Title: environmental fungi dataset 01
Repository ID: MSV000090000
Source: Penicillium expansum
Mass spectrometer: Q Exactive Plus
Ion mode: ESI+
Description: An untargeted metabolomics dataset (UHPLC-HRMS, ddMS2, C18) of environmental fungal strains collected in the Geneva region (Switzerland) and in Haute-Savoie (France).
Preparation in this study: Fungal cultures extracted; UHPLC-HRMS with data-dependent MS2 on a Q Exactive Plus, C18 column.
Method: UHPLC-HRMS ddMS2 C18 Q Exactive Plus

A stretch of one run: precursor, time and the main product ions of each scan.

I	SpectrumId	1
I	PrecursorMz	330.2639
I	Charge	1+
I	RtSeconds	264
mass/charge,Intensity
81.0706,6625
95.0861,3393
99.0810,3166
105.0704,3261
147.1169,7890
151.1119,3686
165.1275,9999
183.1381,8017
277.2165,9530
295.2267,5497
$$$$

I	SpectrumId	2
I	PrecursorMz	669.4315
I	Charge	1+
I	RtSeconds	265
mass/charge,Intensity
227.1019,2323
335.2194,467
357.2013,9999
669.4318,1888
$$$$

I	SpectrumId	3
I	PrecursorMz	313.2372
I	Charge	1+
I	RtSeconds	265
mass/charge,Intensity
67.0551,3242
81.0706,7773
95.0862,2868
99.0810,3369
105.0704,2937
123.1174,2890
147.1169,8095
151.1119,3174
165.1276,9999
277.2166,8236
$$$$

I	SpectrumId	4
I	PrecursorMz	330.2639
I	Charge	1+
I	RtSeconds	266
mass/charge,Intensity
67.0549,2167
81.0705,5341
95.0859,2688
147.1171,6196
151.1117,3405
165.1274,9359
183.1381,6601
277.2161,9999
295.2276,5165
313.2380,2215
$$$$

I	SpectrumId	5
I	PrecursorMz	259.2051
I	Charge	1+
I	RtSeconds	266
mass/charge,Intensity
79.0549,982
91.0548,1653
99.0810,1077
105.0703,5942
145.1012,2325
161.1325,7294
171.1168,1378
175.1480,1676
241.1949,4016
259.2056,9999
$$$$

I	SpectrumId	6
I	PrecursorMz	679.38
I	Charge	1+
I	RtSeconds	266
mass/charge,Intensity
72.9379,673
90.9483,1008
164.9996,425
237.0571,3239
255.0678,6347
278.0843,436
335.2201,617
367.1561,5532
385.1672,455
679.3854,9999
$$$$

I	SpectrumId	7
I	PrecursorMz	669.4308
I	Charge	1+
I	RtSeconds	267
mass/charge,Intensity
66.0362,205
227.1019,2074
335.2193,464
357.2013,9999
669.4320,1833
$$$$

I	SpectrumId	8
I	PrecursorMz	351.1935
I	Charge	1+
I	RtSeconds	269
mass/charge,Intensity
56.0063,206
56.9657,459
134.0449,197
239.0959,1848
257.1063,1360
333.1512,1166
351.1932,9999
$$$$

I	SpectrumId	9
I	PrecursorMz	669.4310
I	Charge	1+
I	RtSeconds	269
mass/charge,Intensity
227.1017,1954
335.2206,366
357.2014,9999
669.4327,1720
$$$$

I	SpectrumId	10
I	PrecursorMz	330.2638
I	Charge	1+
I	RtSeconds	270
mass/charge,Intensity
65.8997,4170
81.0706,6020
95.0861,2522
99.0812,2868
147.1171,8315
151.1119,3078
165.1275,9672
183.1381,7309
277.2166,9999
295.2275,5185
$$$$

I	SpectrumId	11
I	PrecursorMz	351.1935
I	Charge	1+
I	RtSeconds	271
mass/charge,Intensity
81.0706,504
167.1063,286
239.0961,2106
257.1056,666
279.2327,329
315.2113,364
333.1515,1254
351.1930,9999
$$$$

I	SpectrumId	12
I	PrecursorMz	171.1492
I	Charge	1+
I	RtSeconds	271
mass/charge,Intensity
55.0551,1008
69.0706,351
72.0452,5678
83.0862,1511
87.0448,251
89.0716,5751
94.0613,292
97.0083,425
148.0188,398
171.1494,9999
$$$$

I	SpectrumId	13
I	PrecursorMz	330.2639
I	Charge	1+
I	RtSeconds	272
mass/charge,Intensity
65.8996,5336
71.0865,3693
81.0707,5439
105.0704,3105
147.1170,9096
151.1122,3806
165.1277,9481
183.1382,8993
277.2166,9999
295.2268,5678
$$$$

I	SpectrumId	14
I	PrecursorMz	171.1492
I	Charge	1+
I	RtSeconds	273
mass/charge,Intensity
55.0551,903
72.0452,5869
83.0863,1562
87.0443,279
89.0716,6118
94.0611,276
97.0080,241
130.0082,237
148.0185,271
171.1493,9999
$$$$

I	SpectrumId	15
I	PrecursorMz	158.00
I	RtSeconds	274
mass/charge,Intensity
57.0709,175
78.9978,1418
97.0082,4926
102.0919,553
106.9925,2885
120.0240,161
125.0029,9999
139.0184,400
148.0188,352
158.0030,258
$$$$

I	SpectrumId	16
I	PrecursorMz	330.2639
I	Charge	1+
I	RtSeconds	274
mass/charge,Intensity
65.8983,4582
81.0705,7240
95.0862,4274
99.0809,4565
147.1171,8715
151.1120,4079
165.1277,9999
183.1383,8061
277.2161,9926
295.2268,6225
$$$$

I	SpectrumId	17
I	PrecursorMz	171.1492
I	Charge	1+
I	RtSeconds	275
mass/charge,Intensity
55.0551,1049
69.0707,245
72.0452,5991
83.0863,1511
89.0716,6000
93.0581,243
97.0081,464
130.0081,305
148.0187,366
171.1494,9999
$$$$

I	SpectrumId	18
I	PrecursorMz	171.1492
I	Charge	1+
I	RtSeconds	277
mass/charge,Intensity
55.0551,1172
69.0706,390
72.0452,5932
83.0863,1457
89.0716,6176
93.0579,297
97.0080,362
130.0079,290
148.0184,425
171.1493,9999
$$$$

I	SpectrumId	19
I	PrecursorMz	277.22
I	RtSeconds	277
mass/charge,Intensity
57.0708,3781
67.0550,381
79.0550,487
81.0706,402
93.0706,600
99.0812,379
107.0858,419
179.1069,1985
235.1694,9999
259.2054,399
$$$$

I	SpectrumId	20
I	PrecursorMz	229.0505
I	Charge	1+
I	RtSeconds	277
mass/charge,Intensity
64.9390,228
65.9626,1203
65.9665,1100
69.9141,219
109.1011,283
229.0504,9999
$$$$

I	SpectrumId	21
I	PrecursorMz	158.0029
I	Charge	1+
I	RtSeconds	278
mass/charge,Intensity
57.0708,238
78.9977,1444
97.0081,5048
102.0920,523
106.9924,2863
111.0237,210
125.0028,9999
139.0186,390
148.0186,485
158.0030,244
$$$$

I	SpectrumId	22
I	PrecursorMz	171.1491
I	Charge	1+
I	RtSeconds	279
mass/charge,Intensity
55.0551,835
69.0706,322
72.0452,5493
83.0862,1532
88.9534,262
89.0716,5566
97.0082,486
126.9553,221
148.0182,438
171.1493,9999
$$$$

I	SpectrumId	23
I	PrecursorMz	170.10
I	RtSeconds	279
mass/charge,Intensity
55.9353,332
65.0393,154
70.9585,64
88.9688,251
92.0501,1256
93.0579,2269
128.9509,1742
146.9616,1449
153.0697,69
170.0965,9999
$$$$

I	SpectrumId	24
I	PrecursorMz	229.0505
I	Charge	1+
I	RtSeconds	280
mass/charge,Intensity
65.9641,2102
88.0765,266
229.0505,9999
$$$$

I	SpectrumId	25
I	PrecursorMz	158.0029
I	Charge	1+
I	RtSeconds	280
mass/charge,Intensity
57.0707,241
60.9876,112
78.9977,1543
97.0082,5000
102.0920,668
106.9924,2832
125.0028,9999
139.0184,459
148.0186,432
158.0030,281
$$$$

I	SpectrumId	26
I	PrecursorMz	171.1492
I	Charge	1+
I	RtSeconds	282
mass/charge,Intensity
55.0551,1106
69.0707,339
72.0452,6303
83.0862,1655
89.0716,6484
93.0579,280
94.0611,254
97.0082,343
148.0185,314
171.1493,9999
$$$$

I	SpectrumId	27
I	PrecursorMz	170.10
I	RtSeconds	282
mass/charge,Intensity
55.9354,289
65.0393,138
66.9477,168
88.9690,200
92.0501,1249
93.0579,2180
128.9510,1566
146.9615,1367
146.9818,145
170.0965,9999
$$$$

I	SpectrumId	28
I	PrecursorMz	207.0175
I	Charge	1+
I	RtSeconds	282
mass/charge,Intensity
55.0188,4301
115.0215,789
115.9645,9999
116.9723,2602
133.9747,4309
143.0163,6425
156.9907,1025
165.9910,1101
175.0423,737
184.0015,2297
$$$$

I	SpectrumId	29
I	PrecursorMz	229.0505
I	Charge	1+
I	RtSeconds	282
mass/charge,Intensity
51.0546,214
65.9628,1672
65.9666,463
229.0504,9999
$$$$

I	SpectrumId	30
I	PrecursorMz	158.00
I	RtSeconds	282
mass/charge,Intensity
57.0708,234
78.9978,1562
97.0081,4809
102.0920,666
106.9924,2983
111.0239,203
125.0028,9999
139.0184,472
148.0185,540
158.0033,256
$$$$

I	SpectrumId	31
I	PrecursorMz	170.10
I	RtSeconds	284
mass/charge,Intensity
55.9353,326
65.0393,53
88.9691,189
92.0501,1316
93.0579,1863
128.9510,1223
128.9714,53
146.9615,1189
153.0698,60
170.0965,9999
$$$$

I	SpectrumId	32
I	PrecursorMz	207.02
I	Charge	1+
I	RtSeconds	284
mass/charge,Intensity
55.0187,4980
115.0216,896
115.9645,9999
116.9722,2455
133.9749,4858
143.0162,5454
156.9915,373
165.9911,881
175.0418,434
184.0015,3203
$$$$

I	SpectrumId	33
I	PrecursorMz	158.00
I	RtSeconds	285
mass/charge,Intensity
57.0707,111
60.9874,177
78.9977,1549
97.0081,5043
102.0919,543
106.9924,2854
125.0028,9999
139.0183,341
148.0190,387
158.0032,123
$$$$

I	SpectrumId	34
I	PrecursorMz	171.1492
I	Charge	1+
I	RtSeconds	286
mass/charge,Intensity
55.0551,903
69.0706,138
72.0452,5546
83.0863,1516
89.0716,5649
93.0580,269
94.0611,304
97.0080,293
148.0183,482
171.1493,9999
$$$$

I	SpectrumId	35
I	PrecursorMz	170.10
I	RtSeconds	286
mass/charge,Intensity
55.9353,303
65.0392,139
88.9689,174
92.0501,1249
93.0579,2027
128.9510,1352
146.9615,1214
146.9818,142
153.0702,155
170.0966,9999
$$$$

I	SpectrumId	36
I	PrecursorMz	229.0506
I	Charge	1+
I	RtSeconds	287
mass/charge,Intensity
65.8858,2123
180.1571,213
229.0507,9999
$$$$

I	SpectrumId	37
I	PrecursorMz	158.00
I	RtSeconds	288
mass/charge,Intensity
57.0707,253
78.9977,1612
97.0081,4841
102.0919,614
106.9924,2927
120.0237,221
125.0028,9999
139.0184,453
148.0186,350
158.0026,295
$$$$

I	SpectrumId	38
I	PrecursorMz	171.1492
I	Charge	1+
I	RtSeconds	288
mass/charge,Intensity
55.0551,1066
69.0705,307
72.0452,5405
83.0863,1548
89.0716,5986
94.0610,249
97.0080,153
130.0085,127
148.0184,295
171.1493,9999
$$$$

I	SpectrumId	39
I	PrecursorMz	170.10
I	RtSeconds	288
mass/charge,Intensity
55.9352,295
65.0394,189
66.9458,101
88.9691,155
92.0500,1487
93.0579,2125
128.9510,1205
146.9614,1154
146.9818,156
170.0965,9999
$$$$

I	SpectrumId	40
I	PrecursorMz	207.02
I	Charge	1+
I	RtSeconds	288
mass/charge,Intensity
55.0187,4575
115.0213,809
115.9645,9999
116.9723,2033
133.9749,4377
143.0163,6137
156.9916,435
165.9913,1131
175.0423,461
184.0016,2697
$$$$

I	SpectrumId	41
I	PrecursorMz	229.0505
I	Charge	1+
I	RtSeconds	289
mass/charge,Intensity
51.0118,246
52.9440,251
53.9072,247
65.9625,1794
229.0507,9999
$$$$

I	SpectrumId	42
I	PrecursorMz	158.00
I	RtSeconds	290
mass/charge,Intensity
57.0706,315
78.9977,1504
97.0082,5180
102.0918,823
106.9924,2942
116.9681,134
125.0028,9999
139.0183,446
148.0189,477
158.0030,333
$$$$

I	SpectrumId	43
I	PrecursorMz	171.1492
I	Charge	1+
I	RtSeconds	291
mass/charge,Intensity
55.0551,774
69.0706,123
72.0452,5209
83.0862,1351
89.0716,5493
93.0579,252
94.0610,149
97.0080,116
148.0186,275
171.1493,9999
$$$$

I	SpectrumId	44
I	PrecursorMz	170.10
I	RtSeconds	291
mass/charge,Intensity
55.9353,290
65.0392,73
66.9465,109
88.9691,150
92.0501,1233
93.0579,2074
114.9719,66
128.9510,1124
146.9615,983
170.0965,9999
$$$$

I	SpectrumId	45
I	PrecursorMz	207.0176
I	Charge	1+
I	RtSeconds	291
mass/charge,Intensity
55.0187,4760
67.0232,466
115.0215,1000
115.9644,9999
116.9721,2851
133.9748,5000
143.0163,5366
165.9912,1277
175.0428,891
184.0017,3340
$$$$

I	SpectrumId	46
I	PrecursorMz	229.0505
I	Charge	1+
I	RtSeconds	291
mass/charge,Intensity
65.9604,1369
65.9642,613
99.1108,241
229.0505,9999
$$$$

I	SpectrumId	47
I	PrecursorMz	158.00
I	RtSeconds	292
mass/charge,Intensity
57.0707,272
65.8832,622
78.9977,1658
97.0081,5366
102.0918,671
106.9924,2954
125.0027,9999
139.0183,442
148.0186,318
158.0030,264
$$$$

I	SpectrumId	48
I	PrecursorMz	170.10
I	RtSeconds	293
mass/charge,Intensity
55.9351,221
66.9463,167
88.9688,138
92.0501,1350
93.0578,2193
128.9510,1249
128.9712,74
146.9613,981
153.0691,134
170.0965,9999
$$$$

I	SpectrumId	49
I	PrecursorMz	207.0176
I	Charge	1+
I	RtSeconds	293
mass/charge,Intensity
55.0187,4550
115.9644,9999
116.9723,3581
133.0650,821
133.9747,4477
143.0161,4526
156.9907,900
165.9910,1042
175.0416,617
184.0018,2820
$$$$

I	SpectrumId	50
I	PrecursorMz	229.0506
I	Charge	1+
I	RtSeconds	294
mass/charge,Intensity
65.9595,514
65.9631,1710
83.0859,238
118.0678,208
137.9398,241
229.0505,9999
$$$$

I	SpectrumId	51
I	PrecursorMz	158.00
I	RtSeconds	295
mass/charge,Intensity
57.0707,356
65.8841,525
78.9978,1310
97.0082,4870
102.0920,908
106.9924,2788
125.0028,9999
139.0182,301
148.0183,439
158.0030,257
$$$$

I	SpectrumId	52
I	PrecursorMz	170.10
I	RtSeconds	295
mass/charge,Intensity
55.9354,267
66.9446,79
88.9691,143
92.0501,1283
93.0579,2037
128.9510,1194
146.9615,924
146.9812,133
153.0700,68
170.0965,9999
$$$$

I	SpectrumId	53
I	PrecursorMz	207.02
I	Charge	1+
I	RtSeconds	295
mass/charge,Intensity
55.0187,5302
115.0216,1082
115.9645,9999
116.9722,2700
119.0170,432
133.9749,4350
143.0163,4787
165.9916,1003
175.0430,865
184.0013,2785
$$$$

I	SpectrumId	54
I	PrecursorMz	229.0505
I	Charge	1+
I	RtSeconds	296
mass/charge,Intensity
65.9617,1988
88.0762,217
101.0605,206
137.9829,190
171.9701,190
202.9731,211
229.0503,9999
$$$$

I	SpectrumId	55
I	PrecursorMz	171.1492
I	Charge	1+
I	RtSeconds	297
mass/charge,Intensity
55.0551,1095
69.0706,146
72.0452,5971
83.0863,1545
89.0716,6806
93.0583,245
94.0611,257
126.9558,124
148.0178,153
171.1493,9999
$$$$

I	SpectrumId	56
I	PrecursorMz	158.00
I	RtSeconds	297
mass/charge,Intensity
57.0706,390
74.9383,168
78.9977,1826
97.0081,5375
102.0918,994
106.9924,3088
125.0028,9999
139.0183,287
148.0185,363
158.0030,354
$$$$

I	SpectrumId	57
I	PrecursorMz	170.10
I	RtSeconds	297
mass/charge,Intensity
55.9352,194
65.0391,58
88.9689,155
92.0501,1315
93.0579,1964
128.9510,1243
146.9614,1113
170.0965,9999
$$$$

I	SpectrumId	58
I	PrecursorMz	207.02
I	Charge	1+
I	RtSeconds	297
mass/charge,Intensity
55.0187,4445
115.0215,1097
115.9644,9999
116.9722,2174
133.0646,268
133.9749,5004
143.0163,4846
156.9905,350
165.9913,606
184.0017,2829
$$$$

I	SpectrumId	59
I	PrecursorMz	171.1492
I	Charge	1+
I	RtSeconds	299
mass/charge,Intensity
55.0551,1050
69.0706,307
72.0452,5712
83.0862,1592
89.0716,6259
93.0582,155
94.0612,267
97.0079,135
148.0182,223
171.1493,9999
$$$$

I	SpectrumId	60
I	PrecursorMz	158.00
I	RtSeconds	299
mass/charge,Intensity
57.0707,138
74.9383,163
78.9977,1273
97.0082,5195
102.0918,1104
106.9925,2910
125.0028,9999
139.0183,392
148.0187,411
158.0028,146
$$$$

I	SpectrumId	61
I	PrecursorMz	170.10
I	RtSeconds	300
mass/charge,Intensity
55.9351,179
65.0393,71
66.9443,108
88.9691,135
92.0501,1274
93.0578,2119
128.9509,956
146.9615,851
153.0701,81
170.0965,9999
$$$$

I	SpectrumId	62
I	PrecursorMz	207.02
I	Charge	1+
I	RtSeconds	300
mass/charge,Intensity
55.0187,2990
115.0213,829
115.9644,9999
116.9722,2376
129.9796,268
133.9749,4731
143.0164,3925
156.9907,720
165.9909,1119
184.0018,2189
$$$$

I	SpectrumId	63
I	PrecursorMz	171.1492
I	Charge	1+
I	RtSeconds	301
mass/charge,Intensity
55.0552,906
69.0706,144
72.0452,5820
83.0862,1582
88.9532,134
89.0716,6171
94.0612,330
97.0081,115
148.0186,141
171.1493,9999
$$$$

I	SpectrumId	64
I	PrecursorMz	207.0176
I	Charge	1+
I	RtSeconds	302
mass/charge,Intensity
55.0187,3620
115.0214,753
115.9644,9999
116.9723,2386
129.9801,328
133.9748,5580
143.0163,5341
156.9908,1006
165.9911,1124
184.0014,3601
$$$$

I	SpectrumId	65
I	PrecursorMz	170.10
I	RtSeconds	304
mass/charge,Intensity
55.9353,236
65.0392,53
88.9691,67
92.0501,1367
93.0579,2259
128.9510,999
146.9614,866
153.0701,74
170.0965,9999
$$$$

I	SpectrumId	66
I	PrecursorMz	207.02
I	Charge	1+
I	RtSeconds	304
mass/charge,Intensity
55.0187,4152
115.0216,310
115.9645,9999
116.9723,2795
133.9749,4421
143.0163,4560
156.9907,402
165.9914,982
175.0430,351
184.0014,2607
$$$$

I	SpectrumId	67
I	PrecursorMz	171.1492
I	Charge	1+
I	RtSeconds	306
mass/charge,Intensity
55.0551,841
66.0418,520
69.0706,377
72.0452,5478
83.0862,1492
89.0716,5912
92.0501,246
93.0579,254
94.0611,241
171.1493,9999
$$$$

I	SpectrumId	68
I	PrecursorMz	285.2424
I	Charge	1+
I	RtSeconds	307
mass/charge,Intensity
57.0344,827
57.0708,2287
69.0707,564
71.0863,2046
81.0706,904
85.1018,1012
95.0861,1544
109.1017,673
229.2164,592
285.2426,9999
$$$$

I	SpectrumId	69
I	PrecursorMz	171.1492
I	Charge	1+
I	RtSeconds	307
mass/charge,Intensity
55.0551,940
67.0915,135
69.0704,288
72.0452,5170
83.0863,1296
89.0716,5995
93.0581,139
94.0613,132
97.0080,104
171.1492,9999
$$$$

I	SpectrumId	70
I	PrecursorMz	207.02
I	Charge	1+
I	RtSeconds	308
mass/charge,Intensity
55.0188,3423
115.0214,948
115.9645,9999
116.9723,3125
129.9800,269
133.9749,4421
143.0164,4226
156.9910,821
165.9912,1136
184.0016,2619
$$$$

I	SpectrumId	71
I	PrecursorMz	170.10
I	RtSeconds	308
mass/charge,Intensity
55.9351,149
65.0394,75
88.9691,65
92.0501,1372
93.0578,2389
128.9510,792
146.9614,782
153.0702,51
170.0965,9999
$$$$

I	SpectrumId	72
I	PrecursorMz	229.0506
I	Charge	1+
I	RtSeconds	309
mass/charge,Intensity
57.0708,300
65.9611,2427
229.0505,9999
$$$$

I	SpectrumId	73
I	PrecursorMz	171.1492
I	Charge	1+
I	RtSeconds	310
mass/charge,Intensity
55.0551,1072
67.0939,128
69.0706,161
72.0452,5952
83.0863,1722
89.0716,6152
92.0500,134
93.0581,229
94.0612,288
171.1493,9999
$$$$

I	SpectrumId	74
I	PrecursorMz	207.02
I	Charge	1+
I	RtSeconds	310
mass/charge,Intensity
55.0187,3200
115.9645,9999
116.9723,2683
129.9799,365
133.9748,4951
143.0164,4057
156.9912,638
165.9916,1064
175.0419,748
184.0018,2602
$$$$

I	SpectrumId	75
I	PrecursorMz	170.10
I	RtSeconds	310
mass/charge,Intensity
55.9352,191
65.0394,70
88.9691,122
92.0501,1380
93.0579,2121
128.9510,918
146.9615,612
153.0699,137
170.0966,9999
$$$$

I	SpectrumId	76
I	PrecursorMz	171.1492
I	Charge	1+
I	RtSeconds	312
mass/charge,Intensity
55.0551,967
69.0705,252
72.0452,5434
83.0863,1556
89.0716,6293
92.0498,260
93.0580,253
93.0702,119
94.0613,308
171.1493,9999
$$$$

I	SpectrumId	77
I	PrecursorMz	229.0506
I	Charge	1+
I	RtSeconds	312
mass/charge,Intensity
65.9583,632
65.9621,1573
164.9841,357
207.1817,233
218.1204,281
229.0506,9999
$$$$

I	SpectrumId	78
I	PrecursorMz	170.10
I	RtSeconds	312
mass/charge,Intensity
55.9351,166
65.0393,56
66.9430,75
88.9690,70
92.0501,1200
93.0578,2214
128.9509,900
146.9614,716
153.0695,136
170.0965,9999
$$$$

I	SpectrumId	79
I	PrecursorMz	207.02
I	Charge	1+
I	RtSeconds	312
mass/charge,Intensity
55.0187,3518
115.0215,386
115.9644,9999
116.9723,2780
133.9747,4963
143.0163,3037
156.9906,575
165.9913,1081
175.0426,314
184.0014,2754
$$$$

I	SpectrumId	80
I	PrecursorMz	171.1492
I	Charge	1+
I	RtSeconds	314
mass/charge,Intensity
55.0551,1031
69.0706,117
72.0452,5727
83.0862,1451
88.9530,121
89.0716,6362
93.0579,260
94.0608,210
148.0180,118
171.1493,9999
$$$$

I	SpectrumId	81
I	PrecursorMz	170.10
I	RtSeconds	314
mass/charge,Intensity
55.9352,126
67.0928,78
88.9688,133
92.0501,1393
93.0579,2245
128.9510,721
146.9615,729
153.0701,76
170.0965,9999
$$$$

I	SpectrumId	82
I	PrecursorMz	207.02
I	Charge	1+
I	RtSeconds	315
mass/charge,Intensity
55.0187,2912
84.9465,226
115.0213,540
115.9644,9999
116.9722,2527
133.9748,4101
143.0162,3386
156.9910,749
165.9904,1052
184.0016,2436
$$$$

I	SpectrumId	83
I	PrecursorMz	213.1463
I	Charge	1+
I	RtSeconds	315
mass/charge,Intensity
55.0550,522
69.0707,319
70.0659,607
81.0341,334
81.0706,392
83.0859,274
88.0764,8139
101.8956,306
120.0809,287
213.1440,9999
$$$$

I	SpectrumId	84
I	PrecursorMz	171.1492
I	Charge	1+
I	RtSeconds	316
mass/charge,Intensity
55.0551,910
69.0706,268
72.0451,6005
83.0862,1566
89.0715,5981
92.0501,92
93.0578,292
94.0611,265
97.0079,90
171.1493,9999
$$$$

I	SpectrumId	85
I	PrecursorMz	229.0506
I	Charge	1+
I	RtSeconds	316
mass/charge,Intensity
51.0626,263
54.9736,222
63.9790,244
65.9589,2145
229.0506,9999
$$$$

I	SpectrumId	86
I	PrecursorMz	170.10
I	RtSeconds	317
mass/charge,Intensity
55.9351,129
65.0394,59
66.9459,109
88.9689,71
92.0500,1230
93.0579,1992
128.9509,714
146.9613,616
146.9813,131
170.0964,9999
$$$$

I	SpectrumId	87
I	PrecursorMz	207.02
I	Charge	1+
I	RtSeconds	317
mass/charge,Intensity
55.0187,2544
115.0215,334
115.9644,9999
116.9722,2881
129.9798,249
133.9747,4624
143.0162,2627
156.9910,912
165.9910,1041
184.0017,2558
$$$$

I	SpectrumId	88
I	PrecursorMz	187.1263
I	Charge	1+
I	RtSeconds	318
mass/charge,Intensity
83.0862,1990
88.0222,9999
116.9521,2668
117.9600,2110
118.9677,8178
119.9755,7787
134.9623,2700
163.9406,1963
163.9649,3120
187.1267,5600
$$$$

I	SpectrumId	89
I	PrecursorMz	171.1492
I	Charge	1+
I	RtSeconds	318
mass/charge,Intensity
55.0551,961
69.0706,269
72.0451,5624
83.0862,1459
89.0716,6074
92.0500,159
93.0529,108
93.0580,238
94.0612,334
171.1493,9999
$$$$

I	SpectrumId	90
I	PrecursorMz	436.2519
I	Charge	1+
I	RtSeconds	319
mass/charge,Intensity
55.0187,1556
71.8991,275
149.0233,483
155.0163,484
209.0266,538
210.8417,285
211.0431,1501
397.1803,342
418.2108,1265
436.2551,9999
$$$$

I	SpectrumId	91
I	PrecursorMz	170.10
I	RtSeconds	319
mass/charge,Intensity
55.9352,157
65.0393,68
92.0500,1343
93.0579,2001
128.9510,897
146.9615,732
153.0695,121
170.0965,9999
$$$$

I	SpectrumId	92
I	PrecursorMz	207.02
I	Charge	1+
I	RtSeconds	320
mass/charge,Intensity
55.0187,2988
84.9462,303
115.0215,582
115.9644,9999
116.9723,2922
133.9748,4948
143.0163,3481
156.9908,940
165.9909,918
184.0014,2473
$$$$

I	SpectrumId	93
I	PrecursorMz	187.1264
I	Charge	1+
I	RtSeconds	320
mass/charge,Intensity
83.0862,2700
88.0222,9989
116.9522,2859
117.9599,2447
118.9677,9052
119.9756,9999
134.9625,3283
163.9650,3049
181.9510,1891
187.1266,6533
$$$$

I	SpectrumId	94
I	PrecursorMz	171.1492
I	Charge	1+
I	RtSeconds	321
mass/charge,Intensity
55.0551,982
65.9608,545
69.0706,162
72.0452,5468
83.0863,1383
89.0716,6240
93.0530,105
93.0581,118
94.0612,462
171.1493,9999
$$$$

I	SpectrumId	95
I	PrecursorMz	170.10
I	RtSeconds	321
mass/charge,Intensity
55.9351,152
67.0920,82
88.9691,63
92.0500,1417
93.0579,2185
128.9510,665
146.9614,577
152.0618,56
170.0965,9999
$$$$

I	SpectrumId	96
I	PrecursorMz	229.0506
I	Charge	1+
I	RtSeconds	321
mass/charge,Intensity
57.0706,267
135.8407,264
229.0505,9999
$$$$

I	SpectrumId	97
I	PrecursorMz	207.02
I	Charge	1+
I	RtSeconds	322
mass/charge,Intensity
55.0188,2644
115.0215,298
115.9645,9999
116.9722,2739
133.9748,4030
143.0163,3083
156.9908,740
165.9911,1153
175.0424,296
184.0016,2529
$$$$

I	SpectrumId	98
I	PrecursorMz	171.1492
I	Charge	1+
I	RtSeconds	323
mass/charge,Intensity
55.0551,851
69.0706,264
72.0452,5649
83.0862,1276
89.0716,5873
92.0500,141
93.0579,283
94.0610,138
148.0179,128
171.1493,9999
$$$$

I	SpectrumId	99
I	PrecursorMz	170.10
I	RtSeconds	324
mass/charge,Intensity
55.9351,124
65.0393,77
88.9687,57
92.0500,1470
93.0579,2248
128.9509,710
146.9613,682
153.0697,81
170.0965,9999
$$$$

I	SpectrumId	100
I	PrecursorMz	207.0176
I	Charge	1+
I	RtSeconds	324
mass/charge,Intensity
55.0187,2690
74.9383,287
115.0211,530
115.9644,9999
116.9722,2719
133.9749,4824
143.0163,3174
156.9905,601
165.9910,831
184.0017,2341
$$$$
